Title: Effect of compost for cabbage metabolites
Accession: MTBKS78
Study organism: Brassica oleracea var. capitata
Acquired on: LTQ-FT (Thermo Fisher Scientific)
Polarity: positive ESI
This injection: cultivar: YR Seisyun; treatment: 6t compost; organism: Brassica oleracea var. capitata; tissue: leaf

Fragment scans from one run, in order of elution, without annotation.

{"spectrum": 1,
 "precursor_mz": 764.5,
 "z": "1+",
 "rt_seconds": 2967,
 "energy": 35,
 "mz": [567.6, 585.5, 623.5, 651.5, 652.5, 723.5, 727.9, 729.3, 731.2, 746.7],
 "intensity": [0.079, 1.000, 0.081, 0.110, 0.105, 0.074, 0.061, 0.189, 0.179, 0.051]}

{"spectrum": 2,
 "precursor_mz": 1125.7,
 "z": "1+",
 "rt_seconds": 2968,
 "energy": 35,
 "mz": [864.6, 995.7, 996.7, 1038.7, 1039.6, 1066.6, 1067.7, 1096.7, 1106.7, 1107.7],
 "intensity": [0.025, 0.075, 0.049, 0.039, 0.034, 1.000, 0.775, 0.036, 0.221, 0.200]}

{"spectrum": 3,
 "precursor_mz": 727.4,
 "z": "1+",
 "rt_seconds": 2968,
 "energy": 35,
 "mz": [263.3, 353.4, 372.2, 610.2, 614.6, 627.6, 629.2, 681.1, 691.5, 709.4],
 "intensity": [0.454, 0.635, 0.425, 0.448, 0.578, 0.465, 0.499, 0.479, 0.564, 1.000]}

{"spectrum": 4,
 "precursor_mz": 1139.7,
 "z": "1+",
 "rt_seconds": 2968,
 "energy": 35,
 "mz": [1010.5, 1053.7, 1081.6, 1111.7, 1121.6],
 "intensity": [0.040, 0.039, 1.000, 0.025, 0.388]}

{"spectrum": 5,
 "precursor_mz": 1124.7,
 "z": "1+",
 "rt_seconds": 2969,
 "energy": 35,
 "mz": [994.6, 995.6, 1037.6, 1038.7, 1065.6, 1066.7, 1095.7, 1096.6, 1105.7, 1106.7],
 "intensity": [0.073, 0.048, 0.031, 0.036, 1.000, 0.810, 0.031, 0.032, 0.231, 0.231]}

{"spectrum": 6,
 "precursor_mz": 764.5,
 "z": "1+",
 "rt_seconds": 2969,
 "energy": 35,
 "mz": [501.5, 567.4, 585.5, 622.4, 649.6, 651.6, 652.3, 729.4, 730.9, 745.4],
 "intensity": [0.069, 0.134, 1.000, 0.100, 0.064, 0.320, 0.155, 0.096, 0.113, 0.087]}

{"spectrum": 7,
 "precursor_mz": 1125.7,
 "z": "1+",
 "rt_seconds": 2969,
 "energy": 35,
 "mz": [995.7, 996.6, 1038.7, 1039.6, 1066.6, 1067.6, 1096.7, 1097.8, 1106.7, 1107.7],
 "intensity": [0.066, 0.038, 0.037, 0.024, 1.000, 0.603, 0.031, 0.026, 0.209, 0.164]}

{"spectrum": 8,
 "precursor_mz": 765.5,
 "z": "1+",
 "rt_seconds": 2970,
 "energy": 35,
 "mz": [540.3, 585.5, 586.5, 653.0, 653.6, 655.6, 667.4, 691.9, 729.3, 747.5],
 "intensity": [0.400, 0.315, 1.000, 0.248, 0.995, 0.345, 0.875, 0.410, 0.385, 0.788]}

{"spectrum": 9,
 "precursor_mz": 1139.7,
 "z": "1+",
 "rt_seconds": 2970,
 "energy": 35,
 "mz": [1010.6, 1053.6, 1081.6, 1111.7, 1121.7],
 "intensity": [0.047, 0.027, 1.000, 0.024, 0.408]}

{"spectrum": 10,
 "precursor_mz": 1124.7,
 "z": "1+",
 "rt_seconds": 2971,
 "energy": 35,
 "mz": [863.6, 994.6, 995.6, 1038.6, 1065.7, 1066.6, 1095.7, 1096.6, 1105.7, 1106.6],
 "intensity": [0.030, 0.079, 0.063, 0.040, 1.000, 0.891, 0.036, 0.038, 0.210, 0.232]}

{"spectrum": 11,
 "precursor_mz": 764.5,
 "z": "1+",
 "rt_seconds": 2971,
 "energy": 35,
 "mz": [307.3, 475.2, 493.5, 567.5, 585.5, 651.5, 652.4, 729.2, 732.5, 745.6],
 "intensity": [0.050, 0.044, 0.053, 0.092, 1.000, 0.055, 0.209, 0.197, 0.064, 0.051]}

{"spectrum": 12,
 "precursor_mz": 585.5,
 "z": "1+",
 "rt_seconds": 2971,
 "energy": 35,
 "mz": [461.4, 473.3, 475.4, 487.3, 493.5, 501.4, 511.4, 529.4, 549.4, 567.4],
 "intensity": [0.081, 0.063, 0.202, 0.112, 0.616, 0.081, 0.294, 0.088, 0.089, 1.000]}

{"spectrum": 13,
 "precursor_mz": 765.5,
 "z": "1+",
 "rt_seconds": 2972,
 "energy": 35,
 "mz": [464.9, 586.5, 597.6, 636.5, 653.5, 655.4, 689.1, 721.9, 730.3, 747.3],
 "intensity": [0.161, 0.493, 0.133, 0.295, 1.000, 0.125, 0.252, 0.131, 0.298, 0.240]}

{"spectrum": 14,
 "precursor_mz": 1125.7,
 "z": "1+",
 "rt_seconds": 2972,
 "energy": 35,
 "mz": [995.6, 996.6, 1038.6, 1039.7, 1066.5, 1067.6, 1096.6, 1097.7, 1106.6, 1107.7],
 "intensity": [0.050, 0.071, 0.026, 0.041, 0.661, 1.000, 0.031, 0.034, 0.156, 0.246]}

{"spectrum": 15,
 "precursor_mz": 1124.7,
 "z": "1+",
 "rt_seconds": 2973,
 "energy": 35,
 "mz": [994.6, 995.7, 1037.7, 1038.7, 1065.6, 1066.7, 1095.6, 1096.7, 1105.6, 1106.7],
 "intensity": [0.084, 0.064, 0.032, 0.044, 0.996, 1.000, 0.032, 0.040, 0.224, 0.253]}

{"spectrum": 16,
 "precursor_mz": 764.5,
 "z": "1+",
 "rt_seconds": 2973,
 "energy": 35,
 "mz": [337.3, 559.0, 567.5, 585.5, 622.5, 651.5, 652.5, 666.4, 711.4, 729.3],
 "intensity": [0.042, 0.045, 0.173, 1.000, 0.054, 0.117, 0.058, 0.039, 0.060, 0.189]}

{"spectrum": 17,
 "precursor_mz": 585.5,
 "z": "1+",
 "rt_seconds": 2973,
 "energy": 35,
 "mz": [461.4, 473.3, 475.4, 487.5, 489.4, 493.4, 501.4, 511.5, 529.4, 567.4],
 "intensity": [0.069, 0.070, 0.206, 0.087, 0.064, 0.448, 0.071, 0.194, 0.061, 1.000]}

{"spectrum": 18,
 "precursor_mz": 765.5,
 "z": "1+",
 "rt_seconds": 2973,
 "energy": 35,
 "mz": [473.5, 540.3, 585.6, 586.6, 653.5, 655.2, 667.5, 722.5, 747.4, 748.3],
 "intensity": [0.227, 0.231, 0.260, 0.410, 1.000, 0.174, 0.297, 0.199, 0.645, 0.188]}

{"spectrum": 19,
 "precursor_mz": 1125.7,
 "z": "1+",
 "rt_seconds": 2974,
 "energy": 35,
 "mz": [995.7, 996.7, 1038.8, 1039.7, 1066.6, 1067.7, 1096.6, 1097.8, 1106.6, 1107.7],
 "intensity": [0.055, 0.037, 0.030, 0.026, 1.000, 0.725, 0.033, 0.034, 0.239, 0.206]}

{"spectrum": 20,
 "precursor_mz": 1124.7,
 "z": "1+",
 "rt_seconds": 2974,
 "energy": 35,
 "mz": [994.6, 995.6, 1037.7, 1038.7, 1065.7, 1066.6, 1095.6, 1096.6, 1105.7, 1106.7],
 "intensity": [0.074, 0.064, 0.036, 0.038, 1.000, 0.909, 0.033, 0.038, 0.238, 0.246]}

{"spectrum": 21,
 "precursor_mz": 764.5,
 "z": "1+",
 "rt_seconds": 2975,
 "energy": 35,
 "mz": [467.2, 485.5, 567.5, 585.4, 648.0, 651.5, 652.5, 729.3, 745.4, 746.6],
 "intensity": [0.042, 0.049, 0.227, 1.000, 0.035, 0.079, 0.160, 0.100, 0.107, 0.074]}

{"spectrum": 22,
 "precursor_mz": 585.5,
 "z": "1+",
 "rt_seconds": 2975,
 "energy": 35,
 "mz": [309.3, 335.4, 337.3, 461.4, 475.5, 487.3, 493.4, 501.4, 511.4, 567.5],
 "intensity": [0.068, 0.067, 0.090, 0.082, 0.176, 0.082, 0.548, 0.078, 0.200, 1.000]}

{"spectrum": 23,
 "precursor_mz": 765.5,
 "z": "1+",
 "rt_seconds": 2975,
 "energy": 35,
 "mz": [540.4, 568.6, 585.6, 586.5, 653.5, 655.6, 667.6, 680.2, 747.2, 750.6],
 "intensity": [0.215, 0.243, 0.258, 0.232, 1.000, 0.316, 0.347, 0.208, 0.336, 0.219]}

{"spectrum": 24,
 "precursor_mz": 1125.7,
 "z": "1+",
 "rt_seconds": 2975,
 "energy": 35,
 "mz": [995.6, 996.7, 1038.7, 1039.6, 1066.6, 1067.6, 1096.8, 1097.7, 1106.7, 1107.7],
 "intensity": [0.068, 0.072, 0.027, 0.048, 0.771, 1.000, 0.033, 0.027, 0.181, 0.286]}

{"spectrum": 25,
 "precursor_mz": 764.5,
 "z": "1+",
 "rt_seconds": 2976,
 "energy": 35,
 "mz": [307.3, 335.3, 475.3, 567.4, 585.3, 651.4, 652.5, 693.5, 729.4, 746.6],
 "intensity": [0.035, 0.051, 0.051, 0.156, 1.000, 0.089, 0.187, 0.036, 0.095, 0.067]}

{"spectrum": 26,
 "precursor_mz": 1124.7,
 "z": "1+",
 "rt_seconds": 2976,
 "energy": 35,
 "mz": [994.6, 995.6, 1037.6, 1038.6, 1065.6, 1066.6, 1095.7, 1096.7, 1105.7, 1106.6],
 "intensity": [0.053, 0.074, 0.025, 0.035, 0.801, 1.000, 0.030, 0.031, 0.205, 0.255]}

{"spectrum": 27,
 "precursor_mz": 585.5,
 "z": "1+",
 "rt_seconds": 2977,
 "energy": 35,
 "mz": [337.4, 355.4, 461.3, 475.5, 489.4, 493.3, 501.4, 511.5, 549.5, 567.4],
 "intensity": [0.073, 0.059, 0.084, 0.249, 0.067, 0.514, 0.103, 0.215, 0.061, 1.000]}

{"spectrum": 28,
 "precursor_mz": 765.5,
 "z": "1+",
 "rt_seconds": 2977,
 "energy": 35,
 "mz": [477.5, 556.5, 585.7, 586.6, 635.5, 653.3, 653.9, 654.9, 667.3, 747.4],
 "intensity": [0.162, 0.106, 0.120, 0.758, 0.130, 1.000, 0.104, 0.253, 0.128, 0.277]}

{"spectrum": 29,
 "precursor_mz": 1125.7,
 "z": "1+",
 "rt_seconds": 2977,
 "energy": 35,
 "mz": [995.5, 996.7, 1038.7, 1066.6, 1067.6, 1096.7, 1097.8, 1106.7, 1107.7],
 "intensity": [0.071, 0.035, 0.032, 1.000, 0.531, 0.038, 0.025, 0.230, 0.156]}

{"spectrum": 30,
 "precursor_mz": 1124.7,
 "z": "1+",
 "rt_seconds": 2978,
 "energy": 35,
 "mz": [994.6, 995.6, 1037.7, 1038.7, 1065.7, 1066.7, 1095.7, 1096.7, 1105.7, 1106.7],
 "intensity": [0.073, 0.074, 0.031, 0.037, 0.900, 1.000, 0.032, 0.041, 0.201, 0.260]}
